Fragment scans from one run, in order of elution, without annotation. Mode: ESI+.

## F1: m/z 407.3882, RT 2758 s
mz | rel. int.
----- | -----
95.085 | 48
97.101 | 24
109.101 | 78
111.080 | 16
111.117 | 29
113.060 | 100
123.081 | 33
123.117 | 85
127.075 | 35
137.096 | 37
137.133 | 75
141.091 | 28
149.133 | 15
151.112 | 24
151.148 | 64
155.107 | 43
165.128 | 21
165.164 | 30
169.122 | 22
179.143 | 27
179.180 | 23
183.138 | 20
193.159 | 17
193.195 | 17
197.154 | 21
211.170 | 15
389.379 | 26
407.388 | 52

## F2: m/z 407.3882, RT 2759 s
mz | rel. int.
----- | -----
123.082 | 10
137.142 | 11
151.120 | 11
165.178 | 9
169.119 | 11
179.189 | 9
183.136 | 12
193.172 | 9
197.154 | 14
207.193 | 9
211.180 | 17
221.202 | 8
225.175 | 20
235.211 | 7
239.172 | 21
249.234 | 7
253.220 | 20
267.236 | 26
281.255 | 31
295.231 | 24
309.283 | 22
323.311 | 32
333.357 | 11
337.316 | 16
351.347 | 16
361.382 | 22
371.349 | 9
389.365 | 100

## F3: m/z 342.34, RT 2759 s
mz | rel. int.
----- | -----
282.316 | 100
314.305 | 9
324.325 | 4

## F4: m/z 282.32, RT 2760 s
mz | rel. int.
----- | -----
81.017 | 3
137.019 | 3
142.007 | 3
151.126 | 5
170.182 | 3
184.196 | 4
195.108 | 5
206.085 | 4
207.208 | 7
208.151 | 7
247.251 | 44
248.256 | 3
264.286 | 31
265.256 | 100
266.169 | 3

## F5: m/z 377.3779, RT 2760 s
mz | rel. int.
----- | -----
95.085 | 11
97.065 | 7
97.101 | 11
107.086 | 6
109.101 | 20
111.081 | 2
111.117 | 12
121.101 | 8
123.117 | 22
125.096 | 10
125.133 | 5
135.117 | 6
137.133 | 10
139.112 | 4
149.133 | 12
151.148 | 7
153.127 | 2
163.148 | 4
165.164 | 3
167.143 | 15
177.164 | 6
181.158 | 2
191.180 | 12
205.197 | 2
209.190 | 3
293.185 | 3
359.368 | 7
377.379 | 100

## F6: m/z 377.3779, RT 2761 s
mz | rel. int.
----- | -----
95.103 | 7
97.115 | 11
107.131 | 4
109.125 | 12
111.086 | 10
121.126 | 8
123.105 | 20
125.090 | 11
135.157 | 4
137.181 | 9
139.088 | 5
149.177 | 10
151.182 | 6
153.171 | 6
167.156 | 42
191.133 | 27
195.212 | 5
205.229 | 9
209.247 | 4
219.256 | 4
237.279 | 3
251.219 | 3
275.320 | 3
279.289 | 2
293.331 | 4
303.321 | 2
359.404 | 100
360.297 | 4

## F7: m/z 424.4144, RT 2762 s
mz | rel. int.
----- | -----
97.121 | 4
125.093 | 8
154.098 | 28
235.261 | 3
253.233 | 14
270.154 | 9
284.281 | 6
298.311 | 6
312.372 | 6
326.329 | 56
327.331 | 3
337.211 | 3
340.311 | 3
354.344 | 4
364.385 | 8
365.415 | 4
366.422 | 7
367.288 | 3
368.258 | 12
369.245 | 18
378.413 | 4
382.374 | 10
388.413 | 10
389.366 | 6
392.474 | 4
394.746 | 4
406.412 | 100
407.415 | 81

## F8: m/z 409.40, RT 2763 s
mz | rel. int.
----- | -----
95.054 | 4
109.079 | 6
111.132 | 6
121.099 | 3
123.087 | 13
125.060 | 6
137.124 | 12
149.181 | 7
151.154 | 5
157.108 | 5
163.133 | 4
165.171 | 3
177.137 | 3
181.157 | 5
191.179 | 6
205.191 | 4
241.218 | 4
255.195 | 3
283.304 | 3
297.324 | 4
325.367 | 4
333.357 | 7
335.402 | 3
353.341 | 5
363.376 | 4
373.369 | 24
391.351 | 100
392.450 | 9

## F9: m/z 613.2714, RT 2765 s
mz | rel. int.
----- | -----
239.201 | 42
340.046 | 22
557.397 | 4
593.946 | 3
594.832 | 7
596.157 | 100

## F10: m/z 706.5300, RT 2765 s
mz | rel. int.
----- | -----
184.074 | 100
185.077 | 23
186.078 | 11
706.529 | 2

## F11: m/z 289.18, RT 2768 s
mz | rel. int.
----- | -----
81.087 | 9
109.095 | 4
112.104 | 5
123.149 | 20
135.106 | 15
146.892 | 15
151.180 | 10
161.197 | 14
162.169 | 4
163.146 | 32
171.104 | 7
177.175 | 10
187.176 | 5
205.165 | 22
213.220 | 5
225.172 | 3
226.246 | 8
227.289 | 12
229.108 | 27
231.272 | 8
233.207 | 38
245.259 | 9
253.230 | 11
254.291 | 3
269.317 | 7
271.298 | 100
272.091 | 40
273.152 | 5

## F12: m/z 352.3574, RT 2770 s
mz | rel. int.
----- | -----
97.969 | 17
111.146 | 70
113.121 | 10
114.109 | 9
125.153 | 60
165.184 | 13
170.199 | 30
181.222 | 9
191.213 | 7
198.208 | 46
204.228 | 7
221.223 | 7
226.247 | 45
237.244 | 11
240.294 | 47
251.308 | 9
254.254 | 53
277.148 | 11
282.300 | 62
292.016 | 11
297.306 | 23
307.219 | 21
308.258 | 12
310.332 | 23
317.370 | 15
321.368 | 35
322.332 | 7
334.315 | 100

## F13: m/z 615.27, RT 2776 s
mz | rel. int.
----- | -----
239.216 | 39
240.250 | 13
327.236 | 3
339.914 | 9
341.166 | 17
342.079 | 18
415.334 | 3
474.689 | 2
475.453 | 3
497.742 | 2
502.504 | 4
541.453 | 3
555.636 | 2
558.564 | 7
559.514 | 8
596.247 | 6
597.657 | 68
598.311 | 100
607.203 | 8

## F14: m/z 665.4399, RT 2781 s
mz | rel. int.
----- | -----
133.086 | 7
146.982 | 20
149.059 | 10
171.138 | 4
184.074 | 11
191.106 | 7
207.138 | 10
227.200 | 17
283.263 | 10
309.284 | 5
347.258 | 20
348.258 | 5
363.179 | 5
441.180 | 6
478.210 | 5
479.231 | 19
495.267 | 31
497.243 | 41
535.297 | 46
540.475 | 27
541.479 | 65
551.330 | 40
552.291 | 5
553.302 | 35
591.359 | 73
607.392 | 21
609.366 | 13
647.422 | 100

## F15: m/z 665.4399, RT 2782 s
mz | rel. int.
----- | -----
541.478 | 9
553.233 | 4
591.387 | 14
607.423 | 3
608.771 | 4
609.417 | 36
647.461 | 100
648.542 | 2

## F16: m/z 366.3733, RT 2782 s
mz | rel. int.
----- | -----
95.085 | 10
97.101 | 14
100.076 | 5
109.101 | 9
111.081 | 4
111.117 | 11
114.091 | 9
121.101 | 7
123.117 | 5
125.096 | 4
125.132 | 4
128.107 | 8
135.117 | 9
139.112 | 4
142.123 | 6
149.133 | 8
156.139 | 5
163.149 | 6
170.154 | 5
177.164 | 4
184.170 | 5
198.185 | 4
212.201 | 4
226.217 | 4
240.233 | 4
331.336 | 25
349.347 | 27
366.376 | 100

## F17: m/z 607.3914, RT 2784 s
mz | rel. int.
----- | -----
439.203 | 22
495.266 | 100
551.330 | 11

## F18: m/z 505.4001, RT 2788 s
mz | rel. int.
----- | -----
123.025 | 5
126.986 | 5
151.117 | 4
221.058 | 3
225.198 | 3
245.107 | 6
255.116 | 5
260.167 | 3
266.323 | 3
320.347 | 3
323.146 | 4
347.187 | 3
359.419 | 6
365.143 | 3
377.334 | 3
384.435 | 3
392.737 | 9
421.466 | 5
445.694 | 6
447.486 | 6
449.396 | 8
459.469 | 11
460.211 | 4
469.561 | 6
487.372 | 100
488.442 | 4
494.998 | 3
496.995 | 6

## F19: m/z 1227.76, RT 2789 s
mz | rel. int.
----- | -----
282.232 | 29
297.227 | 17
504.864 | 9
520.741 | 9
531.487 | 18
537.798 | 23
603.729 | 10
606.001 | 9
642.731 | 14
679.690 | 21
682.716 | 19
736.768 | 11
768.808 | 13
844.905 | 47
862.769 | 13
897.615 | 9
903.916 | 17
971.600 | 31
988.609 | 18
1006.847 | 19
1024.884 | 100
1065.896 | 59
1070.227 | 14
1100.942 | 12
1113.863 | 19
1125.169 | 9
1171.739 | 29
1210.201 | 81

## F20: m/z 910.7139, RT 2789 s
mz | rel. int.
----- | -----
142.126 | 4
143.119 | 3
148.886 | 4
184.074 | 10
227.200 | 13
255.233 | 18
265.009 | 5
266.944 | 3
282.938 | 3
283.019 | 100
283.263 | 22
284.023 | 15
311.294 | 8
341.303 | 6
432.527 | 4
458.303 | 4
465.671 | 4
628.539 | 11
633.288 | 4
650.521 | 19
702.969 | 3
893.339 | 3
894.462 | 3

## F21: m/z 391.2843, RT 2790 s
mz | rel. int.
----- | -----
109.064 | 2
113.148 | 27
123.160 | 3
149.041 | 100
167.039 | 23
261.239 | 14
279.159 | 91
289.268 | 2
373.414 | 15

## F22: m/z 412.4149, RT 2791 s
mz | rel. int.
----- | -----
109.112 | 3
146.188 | 2
167.143 | 13
191.203 | 4
255.268 | 2
326.396 | 4
366.452 | 8
377.390 | 100
394.458 | 65
395.398 | 43

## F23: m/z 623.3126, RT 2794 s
mz | rel. int.
----- | -----
267.222 | 53
321.977 | 39
511.237 | 5
567.280 | 38
604.980 | 10
606.201 | 100

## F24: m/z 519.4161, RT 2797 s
mz | rel. int.
----- | -----
123.100 | 4
137.162 | 3
151.066 | 8
207.240 | 2
264.956 | 4
363.373 | 2
377.441 | 3
407.236 | 3
461.502 | 2
463.258 | 25
473.570 | 3
483.474 | 10
501.512 | 100
502.438 | 4

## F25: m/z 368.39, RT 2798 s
mz | rel. int.
----- | -----
85.121 | 3
111.094 | 5
123.167 | 4
125.152 | 5
137.182 | 5
155.139 | 2
158.084 | 3
191.088 | 3
199.253 | 3
200.130 | 3
213.245 | 3
227.252 | 5
256.294 | 9
270.245 | 10
282.290 | 23
283.324 | 4
294.282 | 2
307.232 | 5
312.319 | 19
324.397 | 34
326.344 | 22
331.384 | 5
336.362 | 3
339.367 | 3
350.338 | 100
351.370 | 64
353.109 | 5

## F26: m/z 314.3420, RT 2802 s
mz | rel. int.
----- | -----
100.127 | 7
144.160 | 2
155.051 | 4
183.200 | 4
191.104 | 3
196.207 | 4
206.171 | 5
208.140 | 4
214.240 | 2
219.109 | 4
223.130 | 5
225.782 | 3
240.213 | 4
253.264 | 3
254.141 | 3
258.307 | 8
259.199 | 8
269.253 | 4
272.266 | 5
278.306 | 3
281.116 | 2
282.286 | 24
297.293 | 100

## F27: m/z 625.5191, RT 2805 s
mz | rel. int.
----- | -----
91.054 | 32
93.070 | 21
95.085 | 46
97.101 | 17
105.070 | 20
107.086 | 15
109.101 | 26
111.117 | 8
117.070 | 10
119.086 | 30
121.101 | 25
123.117 | 12
131.086 | 13
133.101 | 24
135.117 | 20
145.101 | 7
147.117 | 11
149.133 | 11
163.148 | 7
171.117 | 7
203.180 | 21
247.242 | 7
265.253 | 17
269.227 | 8
339.290 | 100
393.300 | 12
513.238 | 8
625.520 | 52

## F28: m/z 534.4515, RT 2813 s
mz | rel. int.
----- | -----
123.085 | 3
251.227 | 2
265.294 | 3
282.276 | 4
305.228 | 3
390.427 | 2
423.313 | 7
432.366 | 2
434.488 | 3
436.421 | 2
447.479 | 8
458.063 | 3
460.507 | 2
471.400 | 2
475.470 | 2
476.550 | 10
477.386 | 3
479.398 | 13
488.538 | 5
490.549 | 3
498.401 | 6
499.442 | 6
502.466 | 5
504.756 | 2
506.418 | 4
516.532 | 100
517.503 | 24
518.567 | 2

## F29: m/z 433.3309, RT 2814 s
mz | rel. int.
----- | -----
85.110 | 33
99.123 | 19
120.997 | 4
123.160 | 5
127.081 | 62
137.161 | 3
141.129 | 74
149.014 | 47
163.185 | 3
165.192 | 3
167.119 | 4
179.129 | 4
191.201 | 3
207.252 | 4
275.085 | 100
289.093 | 91
293.172 | 29
307.262 | 27
321.362 | 4
349.379 | 3
373.366 | 3
375.331 | 8
377.254 | 8
397.463 | 3
405.395 | 3
414.402 | 4
415.414 | 57
416.379 | 6

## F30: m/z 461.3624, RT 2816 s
mz | rel. int.
----- | -----
83.089 | 17
85.097 | 55
97.094 | 6
99.085 | 53
113.090 | 3
121.008 | 4
141.066 | 100
149.022 | 19
155.109 | 57
167.028 | 10
191.193 | 4
209.142 | 7
289.061 | 100
303.155 | 81
307.163 | 99
321.181 | 82
405.338 | 2
443.429 | 9

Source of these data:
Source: Homo sapiens
Acquired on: LTQ Orbitrap Velos
Study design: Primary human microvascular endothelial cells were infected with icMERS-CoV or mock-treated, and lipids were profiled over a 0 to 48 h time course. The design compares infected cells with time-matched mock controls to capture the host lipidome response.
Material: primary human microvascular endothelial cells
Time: 36 h
Treatment: mock infection
Method: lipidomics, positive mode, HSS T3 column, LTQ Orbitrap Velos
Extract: MPLEx chloroform phase (lipids)
Study: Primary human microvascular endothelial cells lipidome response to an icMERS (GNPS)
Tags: omics, lipidomics, MERS-CoV
